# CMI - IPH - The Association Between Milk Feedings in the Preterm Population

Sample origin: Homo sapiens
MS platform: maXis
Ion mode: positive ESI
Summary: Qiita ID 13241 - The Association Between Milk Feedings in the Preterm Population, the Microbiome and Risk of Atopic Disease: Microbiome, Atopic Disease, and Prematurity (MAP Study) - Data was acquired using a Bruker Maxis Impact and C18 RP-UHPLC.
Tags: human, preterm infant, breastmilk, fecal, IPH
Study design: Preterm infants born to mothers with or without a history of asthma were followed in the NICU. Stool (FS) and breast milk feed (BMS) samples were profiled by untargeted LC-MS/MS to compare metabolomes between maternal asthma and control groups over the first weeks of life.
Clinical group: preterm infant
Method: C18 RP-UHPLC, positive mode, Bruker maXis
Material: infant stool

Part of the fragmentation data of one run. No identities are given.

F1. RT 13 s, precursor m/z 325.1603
m/z 138.054|100.00,184.045|87.01,126.054|58.74,202.056|51.27,144.065|43.77,225.072|26.03,168.065|25.32,204.087|23.71,160.045|22.90,186.075|20.65,185.047|19.30,226.058|18.58,127.038|18.35,166.034|17.08

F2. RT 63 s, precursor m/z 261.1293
m/z 261.129|100.00,131.001|36.74,149.011|13.61,167.022|8.77,125.097|7.01,84.046|5.87,143.107|5.29,81.070|5.01,223.049|4.78,166.978|4.56

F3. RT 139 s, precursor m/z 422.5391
m/z 131.003|100.00,167.022|54.35,149.012|50.00,151.040|27.56,337.100|27.03,112.991|24.60,267.118|23.24,239.126|20.54

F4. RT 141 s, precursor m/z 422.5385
m/z 131.002|100.00,149.012|61.18,112.989|16.88,167.025|16.88

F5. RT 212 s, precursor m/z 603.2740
m/z 415.167|100.00,263.083|75.98,245.071|39.72,227.061|21.83,416.171|20.30,264.086|7.71,281.093|6.17,433.178|6.05,246.076|5.83,417.169|4.77,228.064|2.48,209.051|1.80,181.051|1.44,419.159|1.35

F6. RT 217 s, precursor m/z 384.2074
m/z 384.206|100.00,89.061|20.91,209.082|18.30,245.069|16.92,381.699|14.44,291.098|13.34,382.200|13.34,233.072|13.06,251.082|12.66,155.039|11.14,277.094|11.14,149.062|10.73,207.053|10.73,216.067|10.73

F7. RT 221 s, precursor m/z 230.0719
m/z 105.034|100.00,197.013|51.42,215.025|48.61,149.061|45.48,160.992|39.72,179.003|39.58,184.006|8.97,77.040|8.31,106.038|7.55,147.984|6.63,165.995|6.60,163.028|6.06,145.018|5.36,150.064|4.65

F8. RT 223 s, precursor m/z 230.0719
m/z 105.034|100.00,197.014|49.88,149.061|48.54,215.024|47.44,179.003|41.70,160.992|40.01,77.040|8.80,184.006|7.43,165.995|7.37,147.985|5.86,106.038|5.42,150.066|5.07,163.028|4.72,202.016|4.50

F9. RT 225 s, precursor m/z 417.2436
m/z 149.061|100.00,233.081|52.73,105.034|28.44,247.086|14.81,229.077|14.37,167.073|7.37,211.099|6.71,181.051|6.52,211.063|6.16,215.027|5.76,89.062|5.50,133.087|5.43,125.059|4.88,197.014|4.80

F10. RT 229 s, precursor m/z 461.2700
m/z 233.081|100.00,251.163|42.63,133.087|34.59,89.061|31.30,249.148|18.81,252.167|18.29,177.112|14.37,251.127|12.43,234.085|11.96,105.034|10.03,215.026|9.88,253.145|7.53,160.993|7.16,102.071|6.90

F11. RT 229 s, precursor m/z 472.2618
m/z 472.261|100.00,469.252|24.68,233.079|24.13,353.250|17.13,469.758|14.34,355.266|14.17,265.143|13.99,261.113|11.38,263.129|10.06,89.060|9.52,133.088|9.00,213.165|8.00,335.242|7.82,341.253|6.96

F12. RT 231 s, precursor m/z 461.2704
m/z 233.080|100.00,249.146|28.10,251.164|11.12,246.982|9.47,253.144|7.65,89.060|7.04,177.113|6.52,133.089|6.37,251.128|6.16,126.025|6.00,234.082|5.59,385.050|5.43,197.013|5.22,159.117|5.12

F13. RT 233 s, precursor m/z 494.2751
m/z 494.272|100.00,491.267|13.71,133.088|12.94,281.137|11.65,177.113|10.35,233.082|10.35,277.103|10.35,267.062|9.64,144.080|8.15,265.141|7.24,89.062|6.79,126.022|6.67,157.101|6.40,285.065|6.08

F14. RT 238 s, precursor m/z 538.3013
m/z 538.303|100.00,337.109|14.94,535.291|9.22,148.003|7.01,277.105|6.53,89.062|5.44,325.166|4.43,535.797|4.26,484.249|3.87,333.065|3.62,259.089|3.53,267.159|3.45,133.088|3.31,195.098|3.14

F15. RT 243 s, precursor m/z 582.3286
m/z 582.328|100.00,337.107|26.25,267.159|24.13,133.088|22.19,126.024|10.86,89.064|10.63,177.112|9.99,268.161|9.57,579.320|7.57,267.128|7.10,102.068|6.99,105.037|6.40,233.084|6.40,580.328|6.34

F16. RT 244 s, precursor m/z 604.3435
m/z 604.341|100.00,601.339|8.18,133.086|6.93,601.833|6.56,177.115|6.00,337.110|5.23,144.078|5.13,89.060|4.26,365.138|3.96,602.331|2.56,199.093|2.44,148.007|2.38,166.092|2.20,289.108|2.14

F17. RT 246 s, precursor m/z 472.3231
m/z 472.323|100.00,426.316|36.65,233.081|26.59,156.077|14.51,149.014|12.77,261.115|11.10,265.142|9.29,249.148|9.03,263.130|8.91,110.074|8.26,215.025|8.13,285.066|7.93,265.110|7.74,149.060|6.90

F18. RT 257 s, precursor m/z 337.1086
m/z 335.188|100.00,337.108|39.77,149.013|9.03,131.003|8.39,209.078|7.93,98.975|4.84,97.065|4.44,119.088|3.94

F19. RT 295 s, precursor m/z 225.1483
m/z 209.014|100.00,207.035|96.33,191.003|96.02,210.016|31.29,123.080|25.61,189.023|19.79,121.105|19.32,192.998|18.09,81.072|17.17,105.035|17.02,211.009|15.34,139.006|12.58,179.001|12.58,215.026|12.58

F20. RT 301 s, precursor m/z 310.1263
m/z 166.957|100.00,116.017|33.45,118.033|27.17,100.023|19.32,71.015|10.97,184.969|8.57,105.034|7.75,109.101|5.04,86.990|4.15,151.110|4.15,197.012|4.11,82.990|3.49,308.188|3.05,165.094|2.95

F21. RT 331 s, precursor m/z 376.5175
m/z 209.129|100.00,302.189|84.52,292.203|75.52,293.189|56.84,149.060|42.40,218.130|35.12,303.188|29.35,285.067|29.18,105.034|27.21,210.135|24.77,215.022|24.02,267.058|21.74,275.173|21.43,149.014|21.29

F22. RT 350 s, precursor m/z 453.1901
m/z 453.190|100.00,149.061|11.25,223.097|7.14,105.034|6.76,175.027|6.43,137.057|6.06,189.041|5.95,265.141|5.84,157.018|5.57,203.018|5.30,267.124|4.81,253.107|4.43,205.121|4.38,261.105|4.33

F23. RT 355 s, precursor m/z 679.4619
m/z 365.137|100.00,679.462|88.87,337.105|60.89,366.141|18.20,338.108|10.58,363.122|7.17,123.042|4.83,367.174|3.95,367.145|3.72,367.203|3.37,137.058|3.07,363.176|2.88,175.028|2.82,677.440|2.78

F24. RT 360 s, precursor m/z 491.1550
m/z 334.097|100.00,149.060|94.63,105.034|63.67,475.108|47.07,371.081|20.85,215.023|16.06,476.111|14.56,197.012|12.95,335.100|12.31,389.092|12.26,285.065|11.58,179.002|10.85,150.063|10.52,267.054|9.92

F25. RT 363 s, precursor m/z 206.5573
m/z 105.034|100.00,160.992|54.93,179.001|44.34,197.013|43.63,184.003|16.58,147.983|11.25,106.037|9.58,77.040|9.09,165.993|8.32,202.015|5.21,198.018|4.79,147.078|4.67

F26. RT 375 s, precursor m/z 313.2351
m/z 149.059|100.00,105.033|53.17,313.235|14.49,150.063|4.91,293.210|2.73,106.038|1.96,187.114|1.80,123.081|1.61,107.086|1.42,109.102|1.41,249.065|1.33,95.086|1.22,157.021|1.22,167.106|1.20

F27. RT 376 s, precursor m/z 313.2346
m/z 149.059|100.00,105.033|50.98,313.234|13.27,150.063|4.80,293.212|3.97,106.038|1.80,98.975|1.32,77.040|1.25,95.085|1.09,135.118|1.02

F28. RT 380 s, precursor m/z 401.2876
m/z 401.287|100.00,149.059|6.48,105.034|6.40,345.144|4.36,346.147|3.02,197.013|2.99,215.022|2.94,271.065|2.32,139.075|2.16,289.081|2.08,211.064|1.30,179.002|1.27,119.085|1.24,123.081|1.19

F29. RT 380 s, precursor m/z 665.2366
m/z 351.120|100.00,337.105|74.27,352.124|28.22,338.108|15.84,663.429|12.03,353.131|3.86,123.082|3.62,181.082|3.07,349.165|3.07,339.112|2.83,365.133|2.61,139.004|2.57,209.080|2.57,353.220|2.28

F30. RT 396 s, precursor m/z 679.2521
m/z 337.103|100.00,365.135|64.01,338.107|20.36,366.139|15.89,676.899|3.58,676.399|3.46,339.108|3.01,163.074|2.59,335.220|1.71,137.056|1.65,335.183|1.59,339.143|1.55,367.141|1.54,677.395|1.53
